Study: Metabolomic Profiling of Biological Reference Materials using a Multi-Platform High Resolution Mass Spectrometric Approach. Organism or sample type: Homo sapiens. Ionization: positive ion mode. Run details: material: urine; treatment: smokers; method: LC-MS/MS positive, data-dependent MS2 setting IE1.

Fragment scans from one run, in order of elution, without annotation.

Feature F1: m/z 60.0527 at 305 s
Dominant (40-100%): 60.053. Minor (0-10%): 54.006.

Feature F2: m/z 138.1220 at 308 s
Dominant (40-100%): 91.113. Intermediate (10-40%): 121.065. Minor (0-10%): 82.073	93.070	96.044	96.089	138.122.

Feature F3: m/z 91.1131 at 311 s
Dominant (40-100%): 65.039	72.937	73.047	91.113. Intermediate (10-40%): 61.011	62.990	79.021	81.000. Minor (0-10%): 55.055	73.084	75.026.

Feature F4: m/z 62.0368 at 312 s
Dominant (40-100%): 62.037	62.043.

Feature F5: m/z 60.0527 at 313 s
Dominant (40-100%): 60.053. Minor (0-10%): 54.006.

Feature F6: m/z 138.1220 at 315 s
Dominant (40-100%): 91.113	121.065. Minor (0-10%): 67.054	81.070	82.073	91.054	93.070	95.086	96.044	96.089	103.055	110.060	121.029	138.122.

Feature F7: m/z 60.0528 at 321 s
Dominant (40-100%): 60.053. Minor (0-10%): 54.006.

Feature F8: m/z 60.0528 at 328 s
Dominant (40-100%): 60.045	60.053	60.081. Minor (0-10%): 59.931.

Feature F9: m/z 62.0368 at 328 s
Dominant (40-100%): 62.037. Minor (0-10%): 59.521.

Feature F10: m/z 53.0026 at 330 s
Dominant (40-100%): 53.003. Minor (0-10%): 50.015	51.023.

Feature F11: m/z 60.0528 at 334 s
Dominant (40-100%): 60.053. Minor (0-10%): 54.006.

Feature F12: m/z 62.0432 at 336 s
Dominant (40-100%): 62.037	62.043. Minor (0-10%): 61.065.

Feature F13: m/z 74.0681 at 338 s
Dominant (40-100%): 56.058. Intermediate (10-40%): 74.068. Minor (0-10%): 54.042	55.935	57.034	57.045	61.011	63.989.

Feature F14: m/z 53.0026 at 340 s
Dominant (40-100%): 53.003. Minor (0-10%): 50.015	51.023.

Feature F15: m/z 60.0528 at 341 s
Dominant (40-100%): 60.053. Minor (0-10%): 54.006	58.027.

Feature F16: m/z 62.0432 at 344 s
Dominant (40-100%): 62.043. Minor (0-10%): 56.539.

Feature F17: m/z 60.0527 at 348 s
Dominant (40-100%): 60.053. Minor (0-10%): 53.936.

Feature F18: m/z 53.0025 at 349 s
Dominant (40-100%): 53.003. Minor (0-10%): 50.016	51.023.

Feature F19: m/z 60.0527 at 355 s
Dominant (40-100%): 60.045	60.053	60.081.

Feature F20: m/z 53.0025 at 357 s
Dominant (40-100%): 53.003. Minor (0-10%): 50.015	51.023.

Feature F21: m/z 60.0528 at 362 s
Dominant (40-100%): 60.053. Minor (0-10%): 50.009	54.006	54.914.

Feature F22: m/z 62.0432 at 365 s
Dominant (40-100%): 62.037	62.043. Intermediate (10-40%): 62.032. Minor (0-10%): 61.065	61.595.

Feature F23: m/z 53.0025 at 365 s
Dominant (40-100%): 53.003. Minor (0-10%): 50.015	51.023.

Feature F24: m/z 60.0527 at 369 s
Dominant (40-100%): 60.045	60.053	60.081.

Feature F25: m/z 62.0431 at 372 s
Dominant (40-100%): 62.043. Minor (0-10%): 58.701	59.521.

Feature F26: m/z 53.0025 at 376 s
Dominant (40-100%): 53.003. Minor (0-10%): 50.015	51.023.

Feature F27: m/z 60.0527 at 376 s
Dominant (40-100%): 60.053. Minor (0-10%): 54.006.

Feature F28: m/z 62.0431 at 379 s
Dominant (40-100%): 62.037	62.043.

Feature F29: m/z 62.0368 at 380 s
Dominant (40-100%): 62.037	62.043.

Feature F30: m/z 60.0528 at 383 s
Dominant (40-100%): 60.045	60.053	60.081.

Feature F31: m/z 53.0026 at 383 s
Dominant (40-100%): 53.003. Minor (0-10%): 50.015	51.023.

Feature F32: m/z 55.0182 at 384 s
Dominant (40-100%): 53.003	53.039. Intermediate (10-40%): 55.018. Minor (0-10%): 51.023.

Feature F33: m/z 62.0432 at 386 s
Dominant (40-100%): 62.043. Minor (0-10%): 56.925.

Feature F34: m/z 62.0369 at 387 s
Dominant (40-100%): 62.037. Minor (0-10%): 60.202.

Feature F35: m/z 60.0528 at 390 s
Dominant (40-100%): 60.053. Minor (0-10%): 54.006	58.037.

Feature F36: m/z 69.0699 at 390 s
Dominant (40-100%): 53.003. Intermediate (10-40%): 69.070.

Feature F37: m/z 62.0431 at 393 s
Dominant (40-100%): 62.043. Minor (0-10%): 53.042	59.906.

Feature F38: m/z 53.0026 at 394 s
Dominant (40-100%): 53.003. Minor (0-10%): 50.016	51.023.

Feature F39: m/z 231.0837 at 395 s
Dominant (40-100%): 231.084. Intermediate (10-40%): 141.996	144.011. Minor (0-10%): 70.065	146.958	168.011	186.969	196.009	202.964	214.016.

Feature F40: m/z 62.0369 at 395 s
Dominant (40-100%): 62.037	62.043. Intermediate (10-40%): 62.032. Minor (0-10%): 62.014.

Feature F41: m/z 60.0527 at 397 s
Dominant (40-100%): 60.053. Minor (0-10%): 54.006.

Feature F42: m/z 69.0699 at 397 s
Dominant (40-100%): 53.003. Intermediate (10-40%): 69.070.

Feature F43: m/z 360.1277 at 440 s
Dominant (40-100%): 184.097. Intermediate (10-40%): 166.086	360.128. Minor (0-10%): 169.072.

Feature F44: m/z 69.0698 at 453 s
Dominant (40-100%): 53.003. Intermediate (10-40%): 56.775	60.408	63.109	69.070.

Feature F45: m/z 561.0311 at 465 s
Dominant (40-100%): 308.009. Intermediate (10-40%): 289.998	320.008. Minor (0-10%): 138.161	186.076	204.086	238.782	260.972	265.004	278.982	304.017	338.019	391.995	464.462.

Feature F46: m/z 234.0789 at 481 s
Dominant (40-100%): 188.074	234.077. Intermediate (10-40%): 84.081	130.086. Minor (0-10%): 86.990	88.039	105.000	113.060	142.069	154.086	157.086	198.113	216.067	216.101.

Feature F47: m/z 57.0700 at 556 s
Dominant (40-100%): 53.002.

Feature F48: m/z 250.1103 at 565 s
Dominant (40-100%): 69.070	122.027	130.050	250.107. Intermediate (10-40%): 58.065	88.039	129.091	145.068	162.022	164.038	173.063	191.073	208.100	232.097.

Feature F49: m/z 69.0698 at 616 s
Dominant (40-100%): 53.003. Intermediate (10-40%): 69.070.

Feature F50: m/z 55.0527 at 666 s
Dominant (40-100%): 55.055. Intermediate (10-40%): 53.003	53.039. Minor (0-10%): 51.023	53.014.

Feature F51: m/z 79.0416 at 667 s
Dominant (40-100%): 53.003	79.042. Intermediate (10-40%): 52.031	53.039	55.018. Minor (0-10%): 50.015	51.023	53.998	54.010	56.965	67.510	71.013	76.515	77.039.

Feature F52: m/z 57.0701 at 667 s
Dominant (40-100%): 53.003.

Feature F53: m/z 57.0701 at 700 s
Dominant (40-100%): 53.003.

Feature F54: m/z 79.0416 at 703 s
Dominant (40-100%): 53.003	79.042. Intermediate (10-40%): 55.018	56.965. Minor (0-10%): 50.015	51.023	52.031	53.039	53.998	54.010	67.510	71.013	76.515	77.039.

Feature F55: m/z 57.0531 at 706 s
Dominant (40-100%): 57.053. Minor (0-10%): 53.003.

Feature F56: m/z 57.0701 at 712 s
Dominant (40-100%): 53.003.

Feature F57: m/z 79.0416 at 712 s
Dominant (40-100%): 53.003	79.042. Intermediate (10-40%): 55.018	56.965. Minor (0-10%): 50.016	51.023	52.031	53.039	53.998	54.010	67.510	71.013	76.515	77.013.

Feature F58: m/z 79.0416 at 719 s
Dominant (40-100%): 53.003	79.042. Intermediate (10-40%): 55.018. Minor (0-10%): 50.016	51.023	52.019	52.031	53.039	53.998	54.010	56.965	67.510	71.013	76.515.

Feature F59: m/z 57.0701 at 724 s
Dominant (40-100%): 53.002.

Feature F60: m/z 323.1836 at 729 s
Dominant (40-100%): 147.080	323.183. Intermediate (10-40%): 279.194. Minor (0-10%): 81.034	85.028	92.082	161.060	165.091	197.082	225.802	259.131	287.163	305.098	305.171.

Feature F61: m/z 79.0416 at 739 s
Dominant (40-100%): 53.003	79.042. Intermediate (10-40%): 52.031	55.018. Minor (0-10%): 50.016	51.023	52.019	53.039	53.998	54.010	56.965	60.021	71.013	77.038.

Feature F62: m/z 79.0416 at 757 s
Dominant (40-100%): 53.003	79.042. Intermediate (10-40%): 55.018. Minor (0-10%): 50.015	51.023	52.019	52.031	53.039	53.998	54.010	56.965	67.510	71.013	76.515.

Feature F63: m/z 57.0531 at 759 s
Dominant (40-100%): 57.053. Minor (0-10%): 53.003.

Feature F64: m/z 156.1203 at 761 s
Dominant (40-100%): 105.073. Intermediate (10-40%): 133.104. Minor (0-10%): 72.937	77.042	81.000	87.062	93.037	113.963	114.128	114.966	121.068	123.084	132.976.

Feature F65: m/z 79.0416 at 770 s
Dominant (40-100%): 53.003	79.042. Intermediate (10-40%): 55.018. Minor (0-10%): 50.015	51.023	52.019	52.031	53.039	53.998	54.010	56.965	67.510	71.013	76.515.

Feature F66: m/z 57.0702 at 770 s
Dominant (40-100%): 53.003.

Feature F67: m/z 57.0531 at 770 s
Dominant (40-100%): 57.053. Minor (0-10%): 53.003.

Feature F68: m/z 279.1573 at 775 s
Dominant (40-100%): 279.155. Intermediate (10-40%): 109.101	149.096	215.104	261.148. Minor (0-10%): 67.054	81.070	86.096	92.079	95.086	121.101	149.023	223.075	261.184.

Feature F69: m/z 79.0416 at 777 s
Dominant (40-100%): 53.003	79.042. Intermediate (10-40%): 52.031	55.018. Minor (0-10%): 50.016	51.023	52.019	53.039	53.998	54.010	56.965	64.018	71.013	73.029.

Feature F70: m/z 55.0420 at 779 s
Dominant (40-100%): 53.039	55.042. Intermediate (10-40%): 53.003. Minor (0-10%): 51.023.

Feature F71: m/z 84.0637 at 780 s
Dominant (40-100%): 56.050. Intermediate (10-40%): 54.007.

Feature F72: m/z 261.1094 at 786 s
Dominant (40-100%): 261.108. Intermediate (10-40%): 243.138	243.174. Minor (0-10%): 95.085	107.085	109.101	110.073	119.085	133.101	147.117	201.163	215.125	215.143	243.211.

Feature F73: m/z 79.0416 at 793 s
Dominant (40-100%): 53.003	79.042. Intermediate (10-40%): 55.018. Minor (0-10%): 50.015	51.023	52.019	52.031	53.039	53.998	54.010	60.021	64.018	71.013	77.039.

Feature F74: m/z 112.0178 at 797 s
Dominant (40-100%): 70.942	88.952	89.002	98.007. Intermediate (10-40%): 107.012. Minor (0-10%): 59.930	68.050	70.073	79.997	88.004	95.013	97.010	106.963	110.025.

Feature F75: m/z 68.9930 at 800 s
Dominant (40-100%): 53.002	55.935. Intermediate (10-40%): 51.445	53.039.

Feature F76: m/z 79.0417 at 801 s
Dominant (40-100%): 53.003	79.042. Intermediate (10-40%): 52.031	55.018. Minor (0-10%): 50.015	51.023	52.018	53.039	53.998	54.010	60.021	64.018	71.013	73.029.

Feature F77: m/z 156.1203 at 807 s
Dominant (40-100%): 105.073. Intermediate (10-40%): 72.937	113.964	114.966	133.104. Minor (0-10%): 73.937	77.042	90.948	93.036	123.083	131.974	132.959	132.976	150.969.

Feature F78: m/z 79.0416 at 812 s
Dominant (40-100%): 53.003	79.042. Intermediate (10-40%): 52.031	55.018. Minor (0-10%): 50.015	51.023	52.019	53.039	53.998	54.010	57.935	64.018	71.013	73.028.

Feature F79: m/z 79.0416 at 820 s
Dominant (40-100%): 53.003	79.042. Intermediate (10-40%): 55.018. Minor (0-10%): 50.015	51.023	52.019	52.031	53.039	53.998	54.010	64.018	71.013	73.028.

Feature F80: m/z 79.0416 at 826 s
Dominant (40-100%): 53.003	79.042. Intermediate (10-40%): 52.031	55.018. Minor (0-10%): 50.015	51.023	52.019	53.039	53.998	54.010	61.053	64.033	71.013.

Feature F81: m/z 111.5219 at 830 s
Dominant (40-100%): 88.004	89.002	97.010	98.007. Intermediate (10-40%): 106.015. Minor (0-10%): 55.055	57.935	69.070	70.065	70.942	78.999	88.952	107.012	109.028.

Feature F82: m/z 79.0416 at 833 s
Dominant (40-100%): 53.003	79.042. Intermediate (10-40%): 55.018. Minor (0-10%): 50.015	51.023	52.019	52.031	53.039	53.998	54.010	61.690	64.018	71.013	77.053.

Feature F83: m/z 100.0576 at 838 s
Dominant (40-100%): 77.042	93.037. Intermediate (10-40%): 59.031	61.011	75.026	79.021	100.058. Minor (0-10%): 62.990	77.005	81.000	88.004	95.016	96.995	97.009.

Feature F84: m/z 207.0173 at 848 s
Dominant (40-100%): 115.964	133.975. Intermediate (10-40%): 184.001. Minor (0-10%): 74.938	92.081	116.972	125.973	138.980	142.975	156.990	158.011	165.991	189.164	207.017.

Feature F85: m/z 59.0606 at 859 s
Dominant (40-100%): 59.061. Minor (0-10%): 50.581.

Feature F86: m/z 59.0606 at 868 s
Dominant (40-100%): 59.061. Intermediate (10-40%): 59.049	59.069.

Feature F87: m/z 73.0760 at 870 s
Dominant (40-100%): 55.055	56.050	73.076. Minor (0-10%): 56.058.

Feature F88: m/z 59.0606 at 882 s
Dominant (40-100%): 59.061. Minor (0-10%): 52.650	53.814	57.273.

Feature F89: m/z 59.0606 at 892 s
Dominant (40-100%): 59.061. Minor (0-10%): 51.846.

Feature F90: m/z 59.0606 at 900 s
Dominant (40-100%): 59.061. Intermediate (10-40%): 59.049	59.069. Minor (0-10%): 57.661.

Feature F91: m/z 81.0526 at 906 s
Dominant (40-100%): 81.053. Intermediate (10-40%): 54.034. Minor (0-10%): 53.039	79.054.
